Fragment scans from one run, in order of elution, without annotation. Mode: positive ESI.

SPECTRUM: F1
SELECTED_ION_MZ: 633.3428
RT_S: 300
m/z, norm. int.
155.110, 26
189.111, 29
219.139, 24
227.128, 76
228.129, 27
229.139, 25
245.138, 30
249.142, 26
307.180, 29
326.163, 26
363.170, 22
368.208, 26
375.203, 24
389.244, 22
397.221, 49
398.223, 24
399.234, 38
400.235, 33
407.247, 27
415.230, 100
416.240, 26
427.192, 31
427.231, 56
428.240, 32
433.250, 25
445.241, 59
569.335, 48
570.333, 27
595.353, 42
597.334, 32
599.325, 22
614.325, 25
615.335, 70
616.341, 26
631.323, 25
633.349, 26
END

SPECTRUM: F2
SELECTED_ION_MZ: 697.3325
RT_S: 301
m/z, norm. int.
97.063, 49
120.043, 48
142.129, 59
147.115, 51
157.083, 57
173.099, 54
184.089, 57
190.125, 54
191.140, 52
213.117, 52
225.153, 59
259.168, 49
265.103, 48
268.147, 49
314.144, 52
315.109, 52
345.152, 48
347.687, 57
379.253, 49
381.280, 66
387.206, 62
427.294, 52
429.157, 70
459.272, 51
463.181, 48
467.227, 54
476.233, 48
481.231, 48
497.171, 49
573.714, 56
577.202, 51
661.355, 69
681.394, 52
694.370, 80
694.924, 52
695.358, 100
END

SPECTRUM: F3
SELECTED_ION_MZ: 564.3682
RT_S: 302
m/z, norm. int.
95.088, 27
125.096, 32
141.105, 35
151.077, 35
182.111, 32
183.117, 36
186.091, 36
189.112, 67
213.111, 32
225.102, 28
227.127, 61
241.154, 29
245.138, 30
251.125, 29
261.153, 31
271.162, 31
279.230, 27
285.212, 50
321.222, 32
350.273, 29
359.240, 41
368.174, 27
369.183, 27
371.203, 28
387.238, 100
388.229, 41
421.245, 32
449.285, 32
503.299, 32
509.341, 28
511.338, 35
529.336, 89
530.351, 33
547.347, 73
548.356, 57
562.343, 58
END

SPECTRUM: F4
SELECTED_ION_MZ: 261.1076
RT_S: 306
m/z, norm. int.
113.059, 41
183.066, 15
189.085, 23
201.123, 24
209.152, 15
227.107, 24
227.162, 21
243.031, 21
245.165, 8
261.109, 100
END

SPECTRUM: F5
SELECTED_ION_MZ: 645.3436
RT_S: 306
m/z, norm. int.
125.100, 25
165.092, 23
167.106, 30
179.105, 31
182.127, 25
185.133, 28
191.142, 23
193.125, 26
201.146, 23
213.112, 41
223.061, 23
225.109, 43
227.127, 100
229.162, 29
230.133, 24
236.117, 26
287.091, 29
295.150, 27
313.082, 24
351.206, 24
401.222, 48
418.179, 32
421.247, 30
437.215, 26
443.246, 23
451.152, 28
453.253, 29
455.205, 29
457.236, 47
483.258, 27
563.381, 25
591.316, 24
611.324, 33
625.438, 26
643.342, 34
643.379, 41
END

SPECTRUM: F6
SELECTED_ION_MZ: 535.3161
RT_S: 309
m/z, norm. int.
95.047, 38
97.103, 36
109.122, 38
125.096, 38
163.107, 40
164.045, 31
171.118, 34
193.118, 31
198.096, 34
199.092, 36
213.119, 52
217.142, 31
224.098, 31
225.074, 38
226.091, 32
239.126, 31
243.199, 38
245.137, 46
250.130, 40
309.220, 34
323.116, 39
327.232, 32
353.242, 38
361.110, 58
373.300, 35
375.180, 35
443.244, 32
474.294, 34
483.304, 35
497.360, 33
499.304, 38
517.331, 32
520.261, 44
532.331, 33
533.225, 33
533.307, 100
END

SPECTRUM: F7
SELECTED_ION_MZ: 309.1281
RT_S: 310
m/z, norm. int.
85.061, 2
99.043, 2
101.058, 2
107.084, 2
123.042, 2
157.965, 2
159.098, 2
159.121, 2
167.107, 2
172.073, 2
175.074, 1
175.098, 1
177.125, 2
179.153, 2
189.127, 2
195.100, 1
203.108, 2
210.109, 1
221.109, 2
229.077, 2
231.210, 2
235.200, 2
245.187, 3
246.192, 2
258.107, 2
263.074, 2
275.191, 2
275.247, 3
275.276, 2
278.873, 2
283.026, 3
291.194, 11
293.207, 2
307.146, 2
307.183, 2
309.130, 100
END

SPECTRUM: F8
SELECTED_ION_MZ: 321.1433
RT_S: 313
m/z, norm. int.
83.082, 32
93.070, 32
97.096, 39
120.098, 23
124.038, 25
125.092, 22
135.075, 25
143.087, 23
153.020, 46
170.093, 22
171.103, 35
171.136, 26
179.041, 25
181.061, 35
189.107, 50
208.102, 25
222.025, 34
227.059, 77
239.046, 23
245.068, 68
245.132, 26
250.142, 28
257.065, 44
261.075, 23
263.080, 100
264.086, 22
277.147, 27
281.103, 25
287.077, 29
293.176, 27
295.161, 30
299.674, 27
301.109, 25
302.206, 23
303.235, 27
305.173, 47
END

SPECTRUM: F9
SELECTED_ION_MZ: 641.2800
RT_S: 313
m/z, norm. int.
96.059, 17
101.085, 21
149.099, 20
158.120, 18
217.191, 20
227.061, 40
227.126, 24
228.135, 33
235.158, 19
245.067, 54
246.077, 21
263.080, 34
264.086, 19
269.150, 19
269.188, 17
277.213, 22
283.086, 17
315.172, 19
324.191, 17
350.179, 17
353.242, 19
358.188, 20
399.302, 17
407.258, 17
417.174, 20
429.276, 21
437.217, 19
453.180, 62
454.179, 27
469.304, 26
471.192, 20
472.185, 31
549.369, 18
625.352, 18
639.337, 24
641.286, 100
END

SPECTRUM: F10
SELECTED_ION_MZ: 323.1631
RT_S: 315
m/z, norm. int.
101.063, 15
123.042, 17
133.064, 42
134.065, 16
136.060, 19
146.076, 20
147.078, 14
151.076, 79
152.079, 30
157.085, 24
160.110, 20
161.060, 26
162.069, 16
172.087, 18
175.068, 16
176.040, 15
176.082, 46
176.122, 15
178.096, 17
180.090, 17
189.086, 15
193.080, 21
197.015, 19
199.137, 18
203.105, 37
230.130, 20
232.144, 18
243.096, 28
259.175, 17
303.221, 15
304.243, 16
305.170, 21
321.207, 14
321.243, 19
321.268, 16
323.164, 100
END

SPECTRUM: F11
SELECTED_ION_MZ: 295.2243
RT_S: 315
m/z, norm. int.
95.084, 28
97.063, 31
99.081, 32
103.045, 24
105.072, 55
107.068, 21
107.090, 25
109.101, 28
121.101, 20
125.097, 20
134.107, 24
139.109, 24
151.049, 20
151.111, 30
155.115, 21
161.131, 21
169.123, 22
175.147, 31
179.140, 27
183.101, 35
189.110, 51
190.169, 28
195.133, 58
232.217, 24
249.214, 23
250.221, 20
253.207, 20
257.145, 24
260.200, 27
267.130, 29
277.215, 100
279.162, 23
279.187, 21
279.231, 71
280.232, 28
295.221, 74
END

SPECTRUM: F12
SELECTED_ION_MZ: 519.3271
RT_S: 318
m/z, norm. int.
109.098, 20
155.137, 17
168.109, 17
169.084, 18
184.113, 20
190.070, 24
201.163, 16
207.103, 16
207.132, 17
214.117, 16
229.159, 18
232.180, 18
247.099, 20
247.165, 17
261.168, 19
265.177, 16
281.142, 16
307.142, 22
319.185, 16
320.925, 16
335.205, 16
336.146, 16
337.136, 16
355.172, 18
361.274, 17
377.222, 16
387.241, 16
396.160, 16
435.333, 18
442.258, 16
487.278, 16
503.321, 16
517.243, 26
517.304, 38
517.347, 46
519.324, 100
END

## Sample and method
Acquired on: maXis
Method: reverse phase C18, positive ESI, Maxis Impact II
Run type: blank
Data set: Lululemon clothes study
MassIVE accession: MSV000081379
